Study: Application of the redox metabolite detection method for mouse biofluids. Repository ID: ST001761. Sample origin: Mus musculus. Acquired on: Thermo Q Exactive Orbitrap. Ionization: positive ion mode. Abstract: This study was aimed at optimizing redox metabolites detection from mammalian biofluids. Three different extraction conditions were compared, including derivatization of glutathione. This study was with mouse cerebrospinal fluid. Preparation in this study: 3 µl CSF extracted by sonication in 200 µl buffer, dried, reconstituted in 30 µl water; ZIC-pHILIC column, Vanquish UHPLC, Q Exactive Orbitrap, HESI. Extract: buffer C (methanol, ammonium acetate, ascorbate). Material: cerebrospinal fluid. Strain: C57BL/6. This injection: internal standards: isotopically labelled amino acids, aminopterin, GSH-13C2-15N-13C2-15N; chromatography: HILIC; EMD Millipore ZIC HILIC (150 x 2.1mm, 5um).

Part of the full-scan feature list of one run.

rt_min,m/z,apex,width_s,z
9.85,181.122,2.2e4,17,-
9.85,127.075,2.0e4,23,-
9.87,169.122,3.5e4,27,-
9.87,262.050,3.4e4,9,-
9.87,518.432,2.9e4,23,-
9.87,665.013,2.9e4,12,-
9.90,216.985,3.5e4,9,-
9.90,132.110,2.9e4,40,-
9.90,92.046,2.7e4,11,-
9.90,177.100,2.4e4,9,-
9.90,127.086,2.3e4,13,-
9.92,407.017,3.0e4,8,-
9.92,141.066,2.9e4,16,-
9.92,432.237,2.7e4,11,-
9.92,220.133,2.6e4,11,-
9.92,362.015,2.3e4,8,-
9.95,74.098,8.6e4,18,-
9.95,113.071,7.9e4,18,-
9.95,98.984,6.5e4,219,-
9.95,115.087,4.5e4,14,-
9.95,116.071,4.4e4,27,-
9.95,683.025,3.9e4,19,-
9.95,164.092,3.6e4,15,-
9.95,143.118,3.5e4,46,-
9.95,143.154,3.4e4,41,-
9.95,194.175,2.9e4,16,-
9.95,236.059,2.8e4,16,-
9.95,400.253,2.8e4,6,-
9.95,70.065,2.7e4,13,-
9.95,628.550,2.6e4,13,-
9.95,180.102,2.3e4,17,-
9.97,473.189,1.1e5,13,-
9.97,173.021,7.8e4,15,-
9.97,141.139,6.3e4,84,-
9.97,150.128,5.7e4,136,-
9.97,364.136,3.6e4,75,-
9.97,512.415,3.4e4,36,-
9.97,364.979,2.8e4,6,-
9.97,360.077,2.7e4,11,-
9.97,225.196,2.7e4,32,-
9.97,312.228,2.5e4,17,-
9.97,176.001,2.5e4,13,-
10.00,195.003,6.3e4,12,-
10.00,253.067,6.3e4,37,-
10.00,255.118,5.5e4,32,-
10.00,600.519,5.5e4,60,-
10.00,123.117,3.6e4,38,-
10.00,493.407,3.5e4,32,-
10.00,226.159,3.4e4,47,-
10.00,215.003,3.3e4,17,-
10.00,118.068,3.3e4,36,-
10.00,588.446,3.3e4,28,-
10.00,155.154,2.8e4,32,-
10.00,212.212,2.8e4,22,-
10.00,212.164,2.7e4,13,-
10.00,191.111,2.7e4,17,-
10.00,408.368,2.4e4,11,-
10.03,367.012,1.0e5,39,-
10.03,487.028,5.9e4,29,-
10.03,580.322,5.9e4,55,-
10.03,173.165,4.5e4,50,-
10.03,178.131,4.2e4,43,-
10.03,701.035,4.0e4,30,-
10.03,166.107,3.8e4,59,-
10.03,124.112,3.5e4,48,-
10.03,263.111,3.5e4,10,-
10.03,444.990,3.4e4,25,-
10.03,140.118,3.1e4,39,-
10.03,309.227,2.8e4,38,-
10.07,492.404,8.1e4,88,-
10.07,463.000,7.4e4,32,-
10.07,110.071,7.0e4,19,-
10.07,270.982,6.8e4,40,-
10.07,520.436,4.8e4,70,-
10.07,224.103,4.5e4,11,-
10.07,74.060,4.0e4,51,-
10.07,293.097,3.5e4,19,-
10.07,429.012,3.1e4,25,-
10.11,428.084,8.3e4,22,-
10.11,298.101,7.2e4,13,-
10.11,245.113,5.3e4,13,-
10.11,228.018,5.1e4,40,-
10.11,535.265,4.0e4,40,-
10.11,451.050,3.3e4,15,-
10.11,125.038,3.0e4,11,-
10.11,220.081,2.7e4,9,-
10.11,577.413,2.5e4,11,-
10.14,234.025,9.3e4,13,-
10.14,114.066,7.6e4,17,-
10.14,423.008,6.0e4,28,-
10.14,661.031,5.8e4,30,-
10.14,465.033,5.7e4,20,-
10.14,272.007,3.9e4,41,-
10.14,315.067,3.8e4,13,-
10.14,473.032,3.3e4,19,-
10.14,277.115,3.3e4,9,-
10.14,410.073,3.1e4,13,-
10.14,397.028,3.1e4,11,-
10.14,169.122,2.6e4,9,-
10.18,249.108,1.1e5,9,-
10.18,205.082,1.1e5,11,-
10.18,215.016,1.1e5,15,-
10.18,459.029,9.7e4,23,-
10.18,342.139,9.3e4,11,-
10.18,433.039,5.7e4,17,-
10.18,228.071,5.6e4,22,-
10.18,126.103,5.5e4,40,-
10.18,208.045,5.5e4,49,-
10.18,447.023,5.2e4,29,-
10.18,172.072,5.2e4,15,-
10.18,334.113,4.5e4,11,-
10.18,379.018,4.4e4,28,-
10.18,131.034,4.1e4,17,-
10.18,238.092,3.9e4,22,-
10.18,493.408,2.9e4,11,-
10.18,259.092,2.8e4,9,-
10.18,280.104,2.8e4,20,-
10.18,758.219,2.2e4,20,-
10.21,74.098,9.5e4,11,-
10.21,401.000,9.1e4,33,-
10.21,251.034,9.1e4,37,-
10.21,481.011,9.0e4,22,-
10.21,249.000,6.7e4,20,-
10.21,274.040,6.4e4,32,-
10.21,176.067,6.3e4,13,-
10.21,337.000,6.1e4,25,-
10.21,211.019,5.4e4,41,-
10.21,128.034,5.0e4,15,-
10.21,254.087,4.6e4,13,-
10.21,372.065,4.3e4,96,-
10.21,430.119,4.1e4,13,-
10.21,232.169,3.8e4,46,-
10.21,107.070,3.7e4,20,-
10.21,262.103,3.5e4,13,-
10.25,297.057,6.0e4,49,-
10.25,154.134,4.3e4,67,-
10.25,233.014,3.6e4,13,-
10.25,429.012,3.5e4,11,-
10.25,176.092,3.4e4,24,-
10.25,305.268,3.1e4,24,-
10.25,156.149,2.9e4,11,-
10.25,169.086,2.4e4,15,-
10.29,365.105,1.2e5,30,-
10.29,191.066,7.5e4,26,-
10.29,332.045,5.1e4,29,-
10.29,214.180,4.3e4,9,-
10.29,246.001,4.2e4,60,-
10.29,181.083,3.7e4,13,-
10.29,153.091,3.3e4,33,-
10.29,518.432,3.1e4,31,-
10.29,244.190,3.1e4,20,-
10.29,546.463,2.9e4,15,-
10.29,380.337,2.8e4,17,-
10.29,431.384,2.7e4,33,-
10.29,444.989,2.6e4,11,-
10.29,368.014,2.3e4,13,-
10.32,209.003,1.1e5,17,-
10.32,175.082,4.3e4,13,-
10.32,340.267,4.1e4,35,-
10.32,386.024,4.0e4,15,-
10.32,285.200,3.5e4,20,-
10.32,155.154,2.1e4,9,-
10.36,235.092,6.3e4,13,-
10.36,241.031,5.1e4,13,-
10.36,615.227,4.0e4,13,-
10.36,210.007,3.9e4,15,-
10.36,170.165,3.3e4,24,-
10.36,683.024,3.2e4,9,-
10.36,225.196,2.9e4,26,-
10.36,140.118,2.8e4,9,-
10.36,168.138,2.7e4,24,-
10.40,382.989,8.8e4,41,-
10.40,251.041,7.8e4,13,-
10.40,248.042,4.3e4,9,-
10.40,139.112,3.9e4,9,-
10.40,115.075,3.5e4,9,-
10.40,287.001,3.2e4,11,-
10.40,122.096,3.1e4,57,-
10.40,170.117,2.7e4,11,-
10.40,143.154,2.6e4,20,-
10.43,269.044,4.1e4,37,-
10.43,278.012,4.0e4,18,-
10.43,106.086,2.9e4,22,-
10.47,139.018,1.1e5,110,-
10.47,299.121,5.8e4,13,-
10.47,360.977,3.2e4,9,-
10.47,177.055,2.7e4,15,-
10.51,342.139,1.2e5,9,-
10.51,74.098,1.1e5,13,-
10.51,279.154,1.0e5,13,-
10.51,309.129,7.9e4,11,-
10.51,118.086,7.3e4,20,-
10.51,441.162,7.3e4,15,-
10.51,250.051,5.3e4,22,-
10.51,327.252,4.1e4,31,-
10.51,468.389,4.0e4,35,-
10.51,289.055,3.9e4,9,-
10.51,74.060,3.9e4,105,-
10.51,156.149,3.8e4,11,-
10.51,436.991,3.8e4,11,-
